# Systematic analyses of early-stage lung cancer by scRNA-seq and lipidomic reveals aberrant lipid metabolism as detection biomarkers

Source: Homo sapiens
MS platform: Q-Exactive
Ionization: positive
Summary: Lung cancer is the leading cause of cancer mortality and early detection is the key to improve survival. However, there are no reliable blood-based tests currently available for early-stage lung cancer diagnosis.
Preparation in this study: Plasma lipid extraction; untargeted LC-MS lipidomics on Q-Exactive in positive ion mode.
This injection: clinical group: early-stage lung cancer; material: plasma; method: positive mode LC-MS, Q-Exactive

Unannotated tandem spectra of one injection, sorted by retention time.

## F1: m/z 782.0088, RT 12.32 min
            peak_mz  Relative intensity
            60.0817                   4
            71.0738                   1
            86.0972                  18
           104.1077                   1
           125.0003                  10
           184.0738                 100

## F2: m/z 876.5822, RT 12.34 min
            peak_mz  Relative intensity
            71.0737                   1
            86.0972                  20
            91.9287                   2
           104.1077                   2
           125.0003                  11
           184.0738                 100
           185.0770                   4
           858.5764                   1
           859.5712                   1
           876.5845                   7

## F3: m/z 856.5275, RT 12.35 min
            peak_mz  Relative intensity
            60.0817                   3
            71.0736                   1
            86.0972                  20
           104.1077                   1
           125.0003                  11
           184.0738                 100
           185.0773                   5
           568.3422                   1
           784.5868                   5
           785.5872                   1
           820.5630                   1

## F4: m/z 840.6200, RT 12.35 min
            peak_mz  Relative intensity
            60.0817                   3
            71.0738                   1
            86.0972                  17
           104.1078                   1
           125.0003                  10
           184.0738                 100
           185.0777                   3
           782.5706                  15
           783.5738                   5

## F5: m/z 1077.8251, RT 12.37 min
            peak_mz  Relative intensity
            85.1020                   5
            86.0973                  24
            91.9317                  14
           125.0006                  15
           144.9196                   3
           184.0739                 100
           247.2055                   4
           261.1250                   4
           311.2953                  93
           312.2987                  20
          1020.4565                   7
          1077.8269                  38

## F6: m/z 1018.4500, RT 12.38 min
            peak_mz  Relative intensity
            71.0737                   3
            86.0972                  23
            87.1004                   1
            98.9849                   2
           104.1076                   2
           125.0003                  13
           184.0738                 100
           185.0774                   5
           982.4799                   2

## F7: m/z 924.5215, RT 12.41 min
            peak_mz  Relative intensity
            71.0738                   2
            86.0972                  21
            87.1005                   1
            98.9849                   1
           104.1076                   1
           125.0003                  13
           184.0737                 100
           185.0773                   6
           924.5256                  12

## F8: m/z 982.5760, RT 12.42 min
            peak_mz  Relative intensity
            71.0740                   2
            86.0972                  20
            91.9312                   7
            98.9852                   1
           104.1076                   1
           125.0003                  11
           184.0738                 100
           185.0779                   6
           923.5211                   3
           924.5267                  17
           925.5312                   5

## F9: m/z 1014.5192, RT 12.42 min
            peak_mz  Relative intensity
            71.0739                   1
            86.0972                  20
            91.9270                   1
            91.9332                   4
            98.9848                   3
           104.1078                   1
           125.0004                  11
           184.0739                 100
           185.0771                   4
          1014.5255                  14

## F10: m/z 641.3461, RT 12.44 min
            peak_mz  Relative intensity
            57.0708                  36
            63.9389                   3
            81.0710                   4
            88.9041                   2
           323.0606                  19
           345.1292                   3
           417.1023                  45
           473.1643                  54
           474.1703                  12
           529.2278                 100
           530.2271                  15
           585.2915                  32
           586.2927                   6
           641.3512                  71

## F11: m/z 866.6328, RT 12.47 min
            peak_mz  Relative intensity
            60.0817                   3
            86.0972                  17
            91.9328                   2
           104.1075                   2
           125.0003                   9
           184.0738                 100
           185.0775                   4
           808.5869                  15
           809.5889                   5

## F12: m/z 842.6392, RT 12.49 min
            peak_mz  Relative intensity
            60.0817                   4
            71.0738                   1
            86.0972                  17
           104.1076                   1
           125.0003                   9
           184.0738                 100
           185.0773                   4
           783.5809                   1
           784.5861                  12
           785.5891                   4
